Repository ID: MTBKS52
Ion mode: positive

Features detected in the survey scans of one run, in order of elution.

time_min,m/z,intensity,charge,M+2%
6.96,415.146,2.9e1,-,-
6.99,804.750,1.7e1,-,-
6.99,145.929,1.6e1,-,-
7.03,130.965,6.6e1,-,-
7.04,497.140,4.3e1,-,-
7.04,714.055,2.9e1,-,-
7.05,301.251,3.5e1,-,-
7.05,729.268,2.2e1,-,-
7.05,639.334,1.8e1,-,-
7.06,186.954,5.9e1,-,-
7.06,333.079,2.8e1,-,-
7.07,697.338,2.6e1,-,-
7.07,330.066,2.3e1,-,-
7.09,158.002,1.8e1,-,-
7.09,639.343,1.8e1,-,-
7.13,711.364,8.2e1,-,-
7.14,266.058,5.9e1,-,-
7.14,385.150,3.9e1,-,-
7.14,267.061,2.9e1,-,-
7.14,213.143,1.7e1,-,-
7.15,679.417,3.4e1,-,-
7.15,111.981,2.4e1,-,-
7.15,387.146,1.9e1,-,-
7.15,301.066,1.9e1,-,-
7.15,163.043,1.5e1,-,-
7.15,360.275,4.5e1,1,-
7.15,149.133,3.1e1,-,-
7.15,549.131,2.0e1,-,-
7.16,384.149,1.5e1,-,-
7.17,159.115,1.9e1,-,-
7.19,213.148,1.7e1,-,-
7.21,679.431,3.0e1,-,-
7.22,497.136,4.5e1,-,-
7.24,425.175,5.4e1,-,-
7.26,659.133,6.4e1,-,-
7.26,186.954,4.3e1,-,-
7.26,171.989,1.8e1,-,-
7.27,128.949,7.9e1,-,-
7.31,112.956,2.1e1,-,-
7.32,157.999,1.6e1,-,-
7.35,141.959,4.7e1,-,-
7.37,111.982,2.3e1,-,-
7.38,401.170,3.9e1,-,-
7.39,130.965,7.2e1,-,-
7.39,432.105,2.1e1,-,-
7.42,159.961,1.7e1,-,-
7.42,169.974,1.6e1,-,-
7.42,115.961,2.0e1,-,-
7.44,139.982,1.5e1,-,-
7.45,128.951,6.7e1,-,-
7.45,186.955,5.0e1,-,-
7.46,401.173,3.7e1,-,-
7.47,473.127,1.7e1,-,-
7.48,821.168,2.2e1,-,-
7.52,165.124,4.9e1,-,-
7.52,285.059,1.8e1,-,-
7.52,112.952,1.7e1,-,-
7.54,141.956,3.5e1,-,-
7.54,196.135,1.6e1,-,-
7.55,685.425,1.7e1,-,-
7.56,362.286,4.0e1,-,-
7.56,147.113,3.3e1,-,-
7.56,369.198,1.8e1,-,-
7.56,719.390,1.8e1,-,-
7.56,133.101,1.8e1,-,-
7.57,366.145,7.0e1,-,-
7.57,385.166,6.1e1,-,-
7.57,401.209,4.2e1,-,-
7.57,683.454,3.3e1,-,-
7.57,159.116,3.0e1,-,-
7.57,283.055,2.2e1,-,-
7.57,259.205,2.0e1,-,-
7.57,389.154,2.0e1,-,-
7.57,169.979,2.0e1,-,-
7.58,266.058,7.1e1,-,-
7.58,159.112,3.1e1,-,-
7.59,717.385,4.9e1,1,-
7.59,165.127,4.1e1,-,-
7.59,521.283,1.7e1,-,-
7.59,363.284,1.7e1,-,-
7.59,354.232,7.8e1,-,-
7.59,385.158,5.9e1,-,-
7.59,323.080,3.0e1,-,-
7.59,177.123,3.0e1,-,-
7.59,278.216,2.9e1,-,-
7.59,389.143,2.0e1,-,-
7.60,149.130,6.4e1,-,-
7.60,186.951,4.4e1,-,-
7.60,111.983,2.3e1,-,-
7.62,112.952,1.5e1,-,-
7.64,389.159,2.0e1,-,-
7.64,213.146,3.3e1,-,-
7.64,596.302,2.5e1,-,-
7.65,601.311,6.9e1,-,-
7.65,135.115,4.0e1,-,-
7.65,121.099,2.8e1,-,-
7.66,485.235,7.1e1,-,-
7.66,601.321,6.7e1,-,-
7.66,135.114,5.3e1,-,-
7.66,137.134,3.4e1,-,-
7.67,180.143,8.5e1,-,-
7.67,119.083,5.0e1,-,-
7.68,480.237,3.1e1,-,-
7.68,310.092,2.6e1,-,-
7.68,272.079,2.1e1,-,-
7.68,496.203,1.7e1,-,-
7.69,452.213,2.8e1,-,-
7.70,105.066,2.4e1,-,-
7.71,137.129,3.8e1,-,-
7.73,237.143,7.8e1,-,-
7.75,453.261,2.9e1,-,-
7.75,1463.650,1.6e1,-,-
7.75,130.967,4.6e1,-,-
7.75,239.055,2.6e1,-,-
7.75,280.089,2.5e1,-,-
7.75,238.146,1.5e1,-,-
7.80,186.955,5.0e1,-,-
7.80,115.963,2.2e1,-,-
7.80,141.957,4.5e1,-,-
7.82,161.132,2.2e1,-,-
7.86,171.989,1.6e1,-,-
7.86,112.963,1.9e1,-,-
7.90,602.335,2.6e1,1,-
7.91,113.961,6.3e1,-,-
7.91,283.240,2.3e1,-,-
7.91,257.223,2.5e1,-,-
7.92,639.245,2.5e1,-,-
7.93,241.876,1.6e1,-,-
7.94,301.246,3.0e1,-,-
7.95,182.981,1.6e1,-,-
7.97,159.962,1.7e1,-,-
8.02,141.961,4.0e1,-,-
8.04,186.954,5.9e1,-,-
8.04,139.982,2.6e1,-,-
8.04,557.153,2.4e1,-,-
8.08,115.959,2.4e1,-,-
8.11,113.962,7.0e1,-,-
8.12,112.013,4.9e1,-,-
8.12,100.506,2.2e1,-,-
8.18,110.016,2.6e1,-,-
8.21,112.954,2.1e1,-,-
8.22,112.958,1.9e1,-,-
8.23,159.960,1.7e1,-,-
8.24,128.949,7.3e1,-,-
8.26,130.002,1.6e1,-,-
8.28,228.193,3.0e1,-,-
8.33,139.984,2.8e1,-,-
8.35,115.966,2.2e1,-,-
8.35,159.964,1.8e1,-,-
8.39,145.932,2.2e1,-,-
8.44,111.982,3.1e1,-,-
8.44,115.964,2.0e1,-,-
8.45,128.948,6.3e1,-,-
8.46,139.988,2.1e1,-,-
8.46,154.983,1.6e1,-,-
8.47,241.877,1.6e1,-,-
8.48,265.098,3.8e1,-,-
8.50,130.964,7.2e1,-,-
8.52,111.984,2.2e1,-,-
8.52,128.951,6.2e1,-,-
8.54,143.957,1.9e1,-,-
8.56,112.958,2.4e1,-,-
8.57,145.934,1.6e1,-,-
8.57,141.957,4.3e1,-,-
8.57,110.015,3.5e1,-,-
8.58,186.954,5.7e1,-,-
8.58,111.979,2.5e1,-,-
8.58,171.990,1.5e1,-,-
8.62,111.516,2.0e1,-,-
8.63,139.984,2.8e1,-,-
8.65,241.879,1.5e1,-,-
8.65,159.960,1.5e1,-,-
8.66,141.952,3.4e1,-,-
8.66,115.965,2.1e1,-,-
8.67,139.980,2.2e1,-,-
8.70,169.973,1.9e1,1,-
8.70,112.962,1.6e1,-,-
8.71,111.984,2.9e1,-,-
8.73,112.955,2.2e1,-,-
8.73,143.961,1.6e1,-,-
8.75,128.948,6.6e1,-,-
8.78,111.978,3.3e1,-,-
8.78,115.963,1.7e1,-,-
8.80,241.882,2.3e1,-,-
8.83,112.958,2.5e1,-,-
8.83,139.986,2.3e1,-,-
8.83,143.956,2.0e1,-,-
8.85,275.201,1.7e1,-,-
8.85,158.000,1.7e1,-,-
8.88,112.013,5.3e1,-,-
8.93,110.018,2.4e1,-,-
8.94,115.962,2.1e1,-,-
8.95,241.884,2.6e1,-,-
8.95,141.956,5.1e1,-,-
8.95,169.975,1.8e1,-,-
8.96,111.982,2.9e1,-,-
8.96,145.926,1.6e1,-,-
9.01,156.965,1.8e1,-,-
9.01,145.929,1.7e1,-,-
9.01,275.196,1.6e1,-,-
